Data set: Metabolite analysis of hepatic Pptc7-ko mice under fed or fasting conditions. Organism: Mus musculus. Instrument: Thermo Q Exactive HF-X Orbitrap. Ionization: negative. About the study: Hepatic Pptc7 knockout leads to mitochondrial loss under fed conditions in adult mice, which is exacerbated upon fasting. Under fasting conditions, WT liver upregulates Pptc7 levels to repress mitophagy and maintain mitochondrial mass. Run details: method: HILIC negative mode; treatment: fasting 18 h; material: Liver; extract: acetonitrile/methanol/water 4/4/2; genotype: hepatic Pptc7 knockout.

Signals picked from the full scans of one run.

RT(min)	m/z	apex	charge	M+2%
0.03	162.981	2.3e6	-	-
0.03	134.046	1.7e6	-	-
0.03	93.008	1.2e6	-	-
0.03	116.933	1.2e6	-	-
0.03	128.034	8.8e5	-	-
0.06	146.907	6.7e5	-	-
0.08	248.973	1.5e6	-	-
0.09	134.046	1.6e6	-	-
0.09	116.024	1.3e6	-	-
0.09	91.029	9.4e5	-	-
0.10	148.969	8.2e5	-	-
0.15	116.024	1.4e6	-	-
0.17	156.998	2.0e6	-	-
0.20	91.029	9.2e5	-	-
0.23	114.935	2.0e6	-	-
0.23	162.939	1.6e6	-	-
0.23	119.946	1.4e6	-	-
0.23	140.907	1.1e6	-	-
0.23	146.850	1.1e6	-	-
0.23	154.876	9.0e5	-	-
0.23	126.904	6.7e5	-	-
0.23	98.948	5.8e5	-	-
0.24	232.694	8.9e5	-	-
0.30	136.990	1.3e6	-	-
0.30	94.980	3.8e6	-	-
0.30	235.953	3.7e6	-	-
0.30	156.990	3.4e6	-	-
0.30	116.024	1.4e6	-	-
0.30	91.029	1.1e6	-	-
0.31	85.003	2.2e6	-	-
0.31	93.008	1.3e6	-	-
0.32	124.001	3.0e6	-	-
0.33	156.000	3.1e6	-	-
0.33	231.943	7.4e5	-	-
0.35	384.182	4.9e6	1	-
0.35	401.171	1.6e6	1	-
0.36	370.202	3.1e6	1	-
0.36	504.275	2.4e6	1	-
0.36	367.193	1.2e6	-	-
0.36	159.964	6.2e5	-	-
0.38	223.020	3.0e6	-	-
0.38	489.278	2.0e6	1	-
0.38	244.908	1.6e6	-	-
0.38	246.905	1.5e6	-	-
0.38	545.047	6.9e5	-	-
0.39	493.372	4.7e6	1	-
0.39	135.970	2.6e6	-	-
0.39	285.116	2.3e6	-	-
0.39	507.387	2.0e6	1	-
0.39	481.035	1.1e6	-	-
0.39	317.139	6.3e5	-	-
0.39	521.403	5.8e5	1	-
0.40	465.340	5.8e6	1	-
0.40	451.325	4.1e6	1	-
0.40	437.309	3.7e6	1	-
0.40	417.022	9.4e5	-	-
0.40	158.911	6.1e5	-	-
0.41	421.226	2.6e6	-	-
0.41	437.273	1.4e6	-	-
0.41	379.216	1.4e6	-	-
0.41	353.010	6.6e5	-	-
0.41	221.085	5.5e6	-	-
0.41	423.258	1.9e6	-	-
0.41	344.048	1.9e6	-	-
0.41	297.083	1.7e6	-	-
0.41	220.083	1.3e6	-	-
0.41	242.176	8.1e5	-	-
0.42	312.077	2.9e6	-	-
0.42	493.263	2.8e6	-	-
0.42	238.072	2.8e6	-	-
0.42	244.897	2.5e6	-	-
0.42	509.257	1.9e6	-	-
0.42	409.242	1.9e6	1	-
0.42	158.938	1.3e6	-	-
0.42	505.371	1.2e6	-	-
0.42	273.044	8.0e5	-	-
0.42	96.958	6.6e5	-	-
0.43	493.336	4.8e6	1	-
0.43	225.062	4.0e6	-	-
0.43	491.320	2.3e6	-	-
0.43	477.339	2.1e6	1	-
0.43	491.356	2.0e6	1	-
0.43	279.162	1.7e6	-	-
0.43	375.183	1.1e6	-	-
0.43	422.221	9.6e5	1	-
0.43	322.004	9.1e5	-	-
0.43	339.163	7.4e5	-	-
0.44	347.151	4.4e6	-	-
0.44	350.125	3.8e6	-	-
0.44	407.262	3.4e6	1	-
0.44	367.231	3.3e6	1	-
0.44	96.959	2.8e6	-	-
0.44	224.056	2.7e6	-	-
0.44	421.278	2.6e6	1	-
0.44	389.215	2.3e6	1	-
0.44	461.273	2.2e6	-	-
0.44	403.231	2.0e6	1	-
0.44	449.309	1.7e6	-	-
0.44	435.294	1.7e6	-	-
0.44	333.153	1.6e6	-	-
0.44	383.226	9.6e5	-	-
0.44	439.288	6.7e5	-	-
0.44	383.241	5.9e5	-	-
0.45	335.059	3.6e6	-	-
0.45	393.247	3.5e6	1	-
0.45	460.310	2.9e6	-	-
0.45	379.231	2.3e6	1	-
0.45	336.909	1.8e6	-	-
0.45	391.231	1.5e6	-	-
0.45	375.200	1.5e6	1	-
0.45	677.536	1.5e6	-	-
0.45	419.261	1.4e6	-	-
0.45	307.158	1.4e6	-	-
0.45	197.020	1.0e6	-	-
0.45	167.931	8.9e5	-	-
0.46	469.283	3.9e6	-	-
0.46	602.482	3.7e6	-	-
0.46	490.296	3.6e6	-	-
0.46	479.283	3.3e6	-	-
0.46	483.315	3.1e6	-	-
0.46	509.331	2.0e6	-	-
0.46	381.195	1.9e6	-	-
0.46	421.203	1.8e6	-	-
0.46	406.263	1.4e6	-	-
0.46	230.996	1.3e6	-	-
0.46	495.315	1.3e6	-	-
0.46	137.986	1.2e6	-	-
0.46	377.216	1.0e6	-	-
0.46	425.273	9.7e5	-	-
0.46	361.133	8.4e5	-	-
0.46	276.943	7.2e5	-	-
0.46	507.314	7.2e5	-	-
0.46	491.282	6.2e5	-	-
0.47	616.461	5.8e6	-	-
0.47	588.430	4.4e6	-	-
0.47	443.247	3.7e6	-	-
0.47	569.286	2.8e6	-	-
0.47	305.939	2.4e6	-	-
0.47	209.948	1.6e6	-	-
0.47	156.004	1.4e6	-	-
0.47	149.009	1.3e6	-	-
0.47	473.305	1.2e6	-	-
0.47	217.878	1.2e6	-	-
0.47	365.215	1.1e6	-	-
0.47	411.257	1.1e6	-	-
0.47	225.025	8.3e5	-	-
0.47	260.129	8.2e5	-	-
0.47	157.005	8.2e5	-	-
0.47	313.078	5.7e6	1	17
0.47	84.950	3.4e6	-	-
0.47	404.247	3.3e6	-	-
0.47	453.252	3.2e6	-	-
0.47	446.258	3.1e6	-	-
0.47	495.278	2.9e6	-	-
0.47	91.021	2.6e6	-	-
0.47	449.180	2.5e6	-	-
0.47	382.135	2.4e6	-	-
0.47	462.252	2.2e6	-	-
0.47	323.168	1.8e6	-	-
0.47	269.121	1.7e6	-	-
0.47	353.179	1.6e6	-	-
0.47	351.197	1.4e6	-	-
0.47	120.081	1.3e6	-	-
0.47	480.263	1.1e6	-	-
0.47	204.981	1.1e6	-	-
0.47	509.148	8.7e5	-	-
0.47	299.026	8.6e5	-	-
0.47	93.000	6.5e5	-	-
0.47	574.804	6.2e5	-	-
0.48	361.187	4.5e6	-	-
0.48	237.080	3.4e6	-	-
0.48	281.142	3.3e6	-	-
0.48	420.250	2.3e6	-	-
0.48	247.170	2.1e6	-	-
0.48	489.277	2.0e6	-	-
0.48	167.143	1.8e6	-	-
0.48	425.221	1.5e6	-	-
0.48	117.928	1.5e6	-	-
0.48	269.085	1.4e6	-	-
0.48	422.258	1.2e6	-	-
0.48	631.486	1.1e6	-	-
0.48	253.089	8.8e5	-	-
0.48	114.933	7.7e5	-	-
0.48	174.961	7.4e5	-	-
0.48	255.960	6.5e5	-	-
0.49	295.115	4.9e6	-	-
0.49	397.205	4.8e6	1	-
0.49	367.285	3.9e6	-	-
0.49	275.168	3.7e6	-	-
0.49	333.988	3.5e6	-	-
0.49	374.723	3.3e6	-	-
0.49	240.058	2.5e6	-	-
0.49	665.214	2.0e6	-	-
0.49	511.273	1.1e6	-	-
0.49	155.946	9.1e5	-	-
0.49	287.994	8.4e5	-	-
0.50	254.961	5.6e6	-	-
0.50	339.254	4.0e6	-	-
0.50	312.076	3.6e6	-	-
0.50	310.115	3.4e6	-	-
